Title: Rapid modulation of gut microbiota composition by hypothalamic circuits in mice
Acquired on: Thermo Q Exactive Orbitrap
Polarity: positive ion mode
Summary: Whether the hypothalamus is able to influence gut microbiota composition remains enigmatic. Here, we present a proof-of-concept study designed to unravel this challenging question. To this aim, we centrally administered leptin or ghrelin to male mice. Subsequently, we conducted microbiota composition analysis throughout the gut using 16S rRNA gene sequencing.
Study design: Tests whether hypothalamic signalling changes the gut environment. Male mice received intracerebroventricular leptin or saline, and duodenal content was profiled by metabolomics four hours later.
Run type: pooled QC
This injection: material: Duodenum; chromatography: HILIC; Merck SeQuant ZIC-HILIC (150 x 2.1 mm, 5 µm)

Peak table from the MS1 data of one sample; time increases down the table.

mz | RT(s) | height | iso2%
84.0573 | 6 | 4.0e5 | -
105.0422 | 9 | 6.9e5 | -
95.0354 | 9 | 2.3e4 | -
81.0639 | 13 | 4.5e4 | -
227.1249 | 13 | 2.1e4 | -
94.0525 | 16 | 4.0e5 | -
105.0423 | 19 | 9.3e5 | -
82.0481 | 19 | 7.2e5 | -
108.0681 | 19 | 6.0e5 | -
84.0573 | 19 | 4.3e5 | -
88.0756 | 19 | 4.3e5 | -
148.9933 | 19 | 2.0e5 | -
121.9743 | 19 | 8.9e4 | -
157.0971 | 19 | 2.8e4 | -
181.8992 | 19 | 2.7e4 | -
83.0454 | 19 | 2.7e4 | -
227.1752 | 19 | 2.5e4 | -
768.5507 | 19 | 2.3e4 | -
234.0767 | 19 | 2.0e4 | -
88.0392 | 23 | 9.2e5 | -
64.0160 | 23 | 7.5e5 | -
103.0114 | 26 | 2.9e4 | -
83.0506 | 29 | 2.0e4 | -
79.0292 | 32 | 4.4e5 | -
84.0574 | 32 | 4.2e5 | -
76.0393 | 32 | 2.4e5 | -
82.0527 | 32 | 8.8e4 | -
81.0495 | 32 | 3.4e4 | -
166.0610 | 32 | 2.9e4 | -
156.0767 | 32 | 2.8e4 | -
94.0525 | 42 | 4.4e5 | -
96.0573 | 42 | 5.9e4 | -
95.0636 | 42 | 5.5e4 | -
122.0712 | 42 | 3.5e4 | -
116.1070 | 42 | 3.4e4 | -
136.0869 | 42 | 3.0e4 | -
758.5667 | 42 | 2.2e4 | -
138.1025 | 42 | 2.0e4 | -
112.0869 | 45 | 4.0e4 | -
83.0494 | 45 | 3.0e4 | -
126.1277 | 45 | 2.4e4 | -
384.3465 | 45 | 2.3e4 | -
60.0447 | 48 | 3.7e5 | -
369.3512 | 55 | 6.5e5 | -
388.3051 | 55 | 4.3e5 | -
83.0396 | 55 | 1.6e5 | -
95.0855 | 55 | 1.3e5 | -
152.0706 | 55 | 1.1e5 | -
200.1644 | 55 | 1.1e5 | -
312.2894 | 55 | 9.9e4 | -
128.1069 | 55 | 9.4e4 | -
394.3523 | 55 | 7.1e4 | -
102.0913 | 58 | 4.5e5 | -
118.0651 | 58 | 2.9e5 | -
168.1018 | 58 | 2.2e5 | -
139.1117 | 58 | 2.0e5 | -
328.3205 | 58 | 1.4e5 | -
180.1018 | 58 | 1.2e5 | -
344.2425 | 58 | 1.0e5 | -
214.1800 | 58 | 1.0e5 | -
123.0803 | 58 | 9.3e4 | -
170.1174 | 58 | 6.5e4 | -
223.1691 | 58 | 6.0e4 | -
182.9851 | 62 | 2.5e5 | -
520.3303 | 62 | 2.0e5 | -
372.2484 | 62 | 1.0e5 | -
441.2017 | 62 | 5.9e4 | -
172.1332 | 62 | 4.4e4 | -
156.0721 | 62 | 4.0e4 | -
219.0796 | 65 | 3.0e5 | -
181.1334 | 65 | 8.7e4 | -
399.2594 | 65 | 5.2e4 | -
876.5588 | 65 | 4.2e4 | -
83.0683 | 65 | 3.5e4 | -
117.0658 | 65 | 3.1e4 | -
152.1069 | 69 | 7.8e5 | -
136.1120 | 69 | 3.6e5 | -
215.1388 | 69 | 3.3e5 | -
201.1233 | 69 | 3.2e5 | -
144.1019 | 69 | 9.8e4 | -
85.0760 | 69 | 5.1e4 | -
192.1746 | 69 | 5.1e4 | -
156.1018 | 69 | 2.5e4 | -
130.0611 | 72 | 3.2e5 | -
210.1487 | 72 | 1.6e5 | -
217.1182 | 72 | 1.2e5 | -
206.1902 | 72 | 4.1e4 | -
85.0396 | 72 | 4.1e4 | -
393.1513 | 72 | 3.3e4 | -
157.0970 | 72 | 2.8e4 | -
222.1487 | 72 | 2.5e4 | -
172.1119 | 72 | 2.0e4 | -
88.0392 | 75 | 9.8e5 | -
114.0913 | 75 | 4.4e5 | -
516.2988 | 75 | 3.5e5 | -
71.0604 | 75 | 3.0e5 | -
174.1276 | 75 | 2.9e5 | -
123.0853 | 75 | 2.5e5 | -
480.2772 | 75 | 1.5e5 | -
138.0912 | 75 | 1.3e5 | -
60.0810 | 75 | 1.2e5 | -
108.0807 | 75 | 7.7e4 | -
294.2271 | 75 | 7.2e4 | -
62.0603 | 75 | 6.5e4 | -
164.1432 | 75 | 4.6e4 | -
168.0766 | 75 | 4.1e4 | -
178.1589 | 75 | 3.6e4 | -
94.0651 | 75 | 3.4e4 | -
128.0818 | 75 | 3.1e4 | -
137.0821 | 75 | 3.0e4 | -
87.0634 | 75 | 2.7e4 | -
158.1175 | 75 | 2.3e4 | -
158.0963 | 79 | 5.0e5 | -
180.1017 | 79 | 1.9e5 | -
228.1593 | 79 | 1.2e5 | -
98.0712 | 79 | 9.0e4 | -
112.0869 | 79 | 8.6e4 | -
144.0807 | 79 | 5.9e4 | -
404.2642 | 79 | 4.4e4 | -
242.1384 | 82 | 6.1e5 | -
245.0951 | 82 | 3.8e5 | -
256.1540 | 82 | 1.9e5 | -
129.0656 | 82 | 1.1e5 | -
174.1124 | 82 | 1.0e5 | -
129.1021 | 82 | 8.4e4 | -
268.1540 | 82 | 7.5e4 | -
339.2523 | 82 | 7.0e4 | -
110.0713 | 82 | 5.5e4 | -
128.1433 | 82 | 2.9e4 | -
136.0869 | 82 | 2.6e4 | -
171.1378 | 82 | 2.5e4 | -
387.2370 | 82 | 2.3e4 | -
212.1490 | 86 | 8.2e5 | -
105.0423 | 86 | 5.2e5 | -
151.0964 | 86 | 5.2e5 | -
79.0291 | 86 | 5.1e5 | -
64.0160 | 86 | 4.8e5 | -
140.1069 | 86 | 4.7e5 | -
168.1229 | 86 | 4.6e5 | -
94.0525 | 86 | 4.3e5 | -
102.0913 | 86 | 4.1e5 | -
563.2647 | 86 | 2.7e5 | -
346.1788 | 86 | 2.6e5 | -
79.9897 | 86 | 2.6e5 | -
251.1850 | 86 | 1.1e5 | -
84.0443 | 86 | 1.1e5 | -
279.1368 | 89 | 9.5e5 | -
424.3050 | 89 | 8.1e5 | -
239.1485 | 89 | 7.6e5 | -
149.0742 | 89 | 7.3e5 | -
60.0446 | 89 | 6.4e5 | -
356.2536 | 89 | 5.9e5 | -
300.2012 | 89 | 5.3e5 | -
360.1944 | 89 | 4.4e5 | -
231.1336 | 89 | 3.7e5 | -
297.1441 | 89 | 2.4e5 | -
258.1696 | 89 | 2.3e5 | -
392.2174 | 89 | 1.9e5 | -
83.0810 | 89 | 1.8e5 | -
146.0811 | 89 | 1.5e5 | -
130.0498 | 89 | 7.6e4 | -
473.2782 | 89 | 7.5e4 | -
186.1124 | 89 | 6.9e4 | -
369.3507 | 89 | 5.9e4 | -
164.0374 | 89 | 5.4e4 | -
182.0811 | 89 | 4.8e4 | -
126.0913 | 89 | 4.5e4 | -
139.1116 | 89 | 4.3e4 | -
119.0605 | 92 | 6.7e5 | -
164.0817 | 92 | 6.4e5 | -
372.2485 | 92 | 5.5e5 | -
79.0413 | 92 | 4.8e5 | -
344.2612 | 92 | 4.8e5 | -
344.2275 | 92 | 4.5e5 | -
328.2224 | 92 | 3.9e5 | -
80.0494 | 92 | 2.6e5 | -
344.2174 | 92 | 1.9e5 | -
115.0500 | 92 | 1.4e5 | -
112.0757 | 92 | 1.1e5 | -
376.2227 | 92 | 1.1e5 | -
457.3015 | 92 | 7.6e4 | -
204.1231 | 92 | 7.0e4 | -
125.1072 | 92 | 6.2e4 | -
156.0767 | 92 | 4.9e4 | -
176.1134 | 92 | 4.7e4 | -
105.0447 | 92 | 4.5e4 | -
314.2068 | 95 | 6.2e5 | -
246.1520 | 95 | 4.8e5 | -
358.2329 | 95 | 2.5e5 | -
443.2859 | 95 | 2.4e5 | -
325.2117 | 95 | 2.3e5 | -
469.3017 | 95 | 2.0e5 | -
401.2382 | 95 | 1.9e5 | -
217.1180 | 95 | 1.8e5 | -
240.1438 | 95 | 1.7e5 | -
83.0800 | 95 | 1.3e5 | -
533.3253 | 99 | 8.8e5 | -
385.2440 | 99 | 6.1e5 | -
302.1706 | 99 | 2.8e5 | -
388.2535 | 99 | 2.7e5 | -
401.1848 | 99 | 1.6e5 | -
373.1060 | 99 | 1.5e5 | -
406.2326 | 99 | 1.1e5 | -
299.1384 | 99 | 7.2e4 | -
139.0501 | 102 | 9.9e5 | -
718.5807 | 102 | 5.5e5 | -
404.2272 | 102 | 5.2e5 | -
427.2911 | 102 | 4.7e5 | -
187.1076 | 102 | 4.7e5 | -
417.2159 | 102 | 4.2e5 | -
193.1586 | 102 | 2.9e5 | -
121.0396 | 102 | 2.8e5 | -
255.0648 | 102 | 2.5e5 | -
256.1023 | 102 | 2.4e5 | -
227.1751 | 102 | 2.0e5 | -
202.1072 | 102 | 1.6e5 | -
164.0930 | 102 | 1.2e5 | -
373.2215 | 102 | 9.6e4 | -
198.1124 | 102 | 9.3e4 | -
189.0868 | 102 | 8.9e4 | -
455.2857 | 102 | 8.0e4 | -
484.3628 | 105 | 2.4e5 | -
348.1580 | 105 | 1.1e5 | -
261.1441 | 108 | 7.2e5 | -
376.1531 | 108 | 7.2e5 | -
346.1967 | 108 | 6.3e5 | -
432.2799 | 108 | 2.4e5 | -
178.0895 | 108 | 2.0e5 | -
290.1164 | 108 | 1.7e5 | -
178.1225 | 108 | 1.4e5 | -
290.1416 | 108 | 8.0e4 | -
356.2176 | 108 | 2.8e4 | -
481.3269 | 112 | 6.7e5 | -
154.0498 | 112 | 3.2e5 | -
464.3001 | 112 | 2.4e5 | -
127.0865 | 112 | 9.2e4 | -
227.1388 | 112 | 8.3e4 | -
214.1072 | 112 | 3.8e4 | -
118.0862 | 115 | 9.4e5 | -
373.2077 | 115 | 8.1e5 | -
88.0756 | 115 | 5.3e5 | -
403.2005 | 115 | 4.5e5 | -
190.0895 | 115 | 4.4e5 | -
385.2440 | 115 | 4.2e5 | -
286.1758 | 115 | 4.1e5 | -
130.0611 | 115 | 3.6e5 | -
360.1945 | 115 | 3.4e5 | -
399.2598 | 115 | 3.3e5 | -
316.1862 | 115 | 3.2e5 | -
114.0550 | 115 | 2.2e5 | -
176.0375 | 115 | 1.5e5 | -
247.1285 | 115 | 1.5e5 | -
390.2350 | 115 | 1.4e5 | -
501.3357 | 115 | 1.3e5 | -
415.2545 | 115 | 1.3e5 | -
358.1966 | 115 | 1.3e5 | -
154.0618 | 115 | 1.2e5 | -
277.1215 | 115 | 1.0e5 | -
401.2389 | 115 | 1.0e5 | -
444.2224 | 115 | 9.7e4 | -
230.1020 | 115 | 9.2e4 | -
473.2962 | 115 | 8.7e4 | -
185.0919 | 115 | 8.4e4 | -
62.0603 | 115 | 7.9e4 | -
470.2965 | 115 | 7.0e4 | -
433.2106 | 115 | 6.6e4 | -
459.2810 | 115 | 6.5e4 | -
390.1687 | 115 | 6.3e4 | -
364.1864 | 115 | 5.2e4 | -
457.2651 | 115 | 4.1e4 | -
372.2123 | 115 | 4.0e4 | -
272.1313 | 115 | 3.6e4 | -
512.3431 | 115 | 3.3e4 | -
162.1124 | 115 | 3.1e4 | -
141.0657 | 115 | 2.5e4 | -
99.0552 | 115 | 2.5e4 | -
235.1690 | 115 | 2.2e4 | -
300.1915 | 118 | 8.0e5 | -
314.2070 | 118 | 5.2e5 | -
176.0739 | 118 | 2.0e5 | -
476.3062 | 118 | 1.8e5 | -
259.1649 | 118 | 1.3e5 | -
360.2120 | 118 | 1.0e5 | -
177.1637 | 118 | 9.6e4 | -
340.2226 | 118 | 7.2e4 | -
195.1743 | 118 | 7.1e4 | -
328.1860 | 118 | 5.8e4 | -
96.0443 | 118 | 5.3e4 | -
140.0818 | 118 | 5.2e4 | -
303.1546 | 118 | 3.7e4 | -
115.0631 | 118 | 3.5e4 | -
166.1226 | 118 | 2.5e4 | -
158.1175 | 118 | 2.2e4 | -
123.0854 | 121 | 3.7e5 | -
156.1019 | 121 | 3.6e5 | -
417.2338 | 121 | 2.4e5 | -
344.2177 | 121 | 1.8e5 | -
173.1284 | 121 | 1.0e5 | -
213.1232 | 121 | 9.6e4 | -
172.0966 | 121 | 9.5e4 | -
112.0869 | 121 | 9.0e4 | -
98.0712 | 121 | 8.8e4 | -
638.3897 | 121 | 7.6e4 | -
97.0760 | 121 | 6.3e4 | -
224.0114 | 121 | 4.0e4 | -
110.0713 | 121 | 3.5e4 | -
128.0818 | 121 | 3.4e4 | -
168.1018 | 121 | 2.6e4 | -
249.0901 | 125 | 7.4e5 | -
844.6862 | 125 | 6.3e5 | 23
151.0614 | 125 | 5.7e5 | -
425.2391 | 125 | 3.2e5 | -
497.3584 | 125 | 3.1e5 | -
298.0964 | 125 | 2.5e5 | -
480.3317 | 125 | 1.6e5 | -
190.1073 | 125 | 1.6e5 | -
334.1426 | 125 | 1.3e5 | -
472.2221 | 125 | 1.1e5 | -
816.6552 | 125 | 9.5e4 | -
185.1284 | 125 | 8.9e4 | -
155.1178 | 125 | 7.7e4 | -
399.2234 | 125 | 5.7e4 | -
455.2859 | 125 | 2.7e4 | -
138.0491 | 125 | 2.0e4 | -
444.2447 | 128 | 5.3e5 | -
669.4141 | 128 | 5.3e5 | -
884.5431 | 128 | 4.5e5 | 22
408.2927 | 128 | 3.8e5 | -
551.2855 | 128 | 3.3e5 | -
183.1127 | 128 | 3.0e5 | -
461.2713 | 128 | 3.0e5 | -
164.0738 | 128 | 2.2e5 | -
790.6394 | 128 | 2.2e5 | -
818.6709 | 128 | 2.1e5 | -
342.2018 | 128 | 1.2e5 | -
540.4255 | 128 | 1.0e5 | -
441.2702 | 128 | 1.0e5 | -
332.1634 | 128 | 9.9e4 | -
466.3160 | 128 | 9.8e4 | -
483.3428 | 128 | 8.5e4 | -
568.4562 | 128 | 7.1e4 | -
595.3795 | 128 | 6.7e4 | -
84.0664 | 128 | 6.0e4 | -
564.3583 | 128 | 5.1e4 | -
344.1807 | 128 | 4.3e4 | -
300.1551 | 128 | 4.2e4 | -
144.0654 | 128 | 4.0e4 | -
385.2723 | 128 | 3.9e4 | -
83.0738 | 128 | 3.6e4 | -
229.1544 | 128 | 2.8e4 | -
385.1856 | 128 | 2.7e4 | -
230.2112 | 128 | 2.1e4 | -
291.1005 | 131 | 7.4e5 | -
762.6079 | 131 | 1.6e5 | -
650.3893 | 131 | 1.2e5 | -
389.1848 | 131 | 1.0e5 | -
169.0970 | 131 | 8.7e4 | -
402.1689 | 131 | 8.2e4 | -
139.1117 | 131 | 7.9e4 | -
447.2596 | 131 | 5.6e4 | -
81.0258 | 131 | 3.7e4 | -
158.0811 | 131 | 3.1e4 | -
474.2376 | 134 | 9.9e5 | -
274.1393 | 134 | 7.8e5 | -
176.0738 | 134 | 2.4e5 | -
526.3231 | 134 | 1.9e5 | -
534.3459 | 134 | 4.9e4 | -
288.1552 | 134 | 3.5e4 | -
548.3249 | 134 | 2.6e4 | -
94.0525 | 138 | 3.9e5 | -
320.1269 | 138 | 2.2e5 | -
332.1810 | 138 | 2.0e5 | -
250.0931 | 138 | 2.0e5 | -
141.1021 | 138 | 1.7e5 | -
286.1757 | 138 | 1.7e5 | -
597.3062 | 138 | 1.6e5 | -
330.2019 | 138 | 1.6e5 | -
329.1525 | 138 | 1.2e5 | -
277.1543 | 138 | 9.0e4 | -
246.0969 | 138 | 6.1e4 | -
394.1965 | 138 | 3.9e4 | -
478.2628 | 138 | 3.5e4 | -
466.1979 | 138 | 2.7e4 | -
95.0644 | 138 | 2.2e4 | -
117.1022 | 138 | 2.1e4 | -
413.2753 | 141 | 5.1e5 | -
118.0862 | 141 | 5.0e5 | -
836.5430 | 141 | 4.6e5 | -
217.1181 | 141 | 4.4e5 | -
83.0576 | 141 | 3.4e5 | -
496.3123 | 141 | 2.7e5 | -
357.2127 | 141 | 2.7e5 | -
427.2547 | 141 | 2.7e5 | -
182.9851 | 141 | 2.5e5 | -
435.1903 | 141 | 2.4e5 | -
272.1601 | 141 | 1.2e5 | -
277.0849 | 141 | 1.1e5 | -
340.2301 | 141 | 1.0e5 | -
445.2652 | 141 | 9.3e4 | -
175.1480 | 141 | 8.7e4 | -
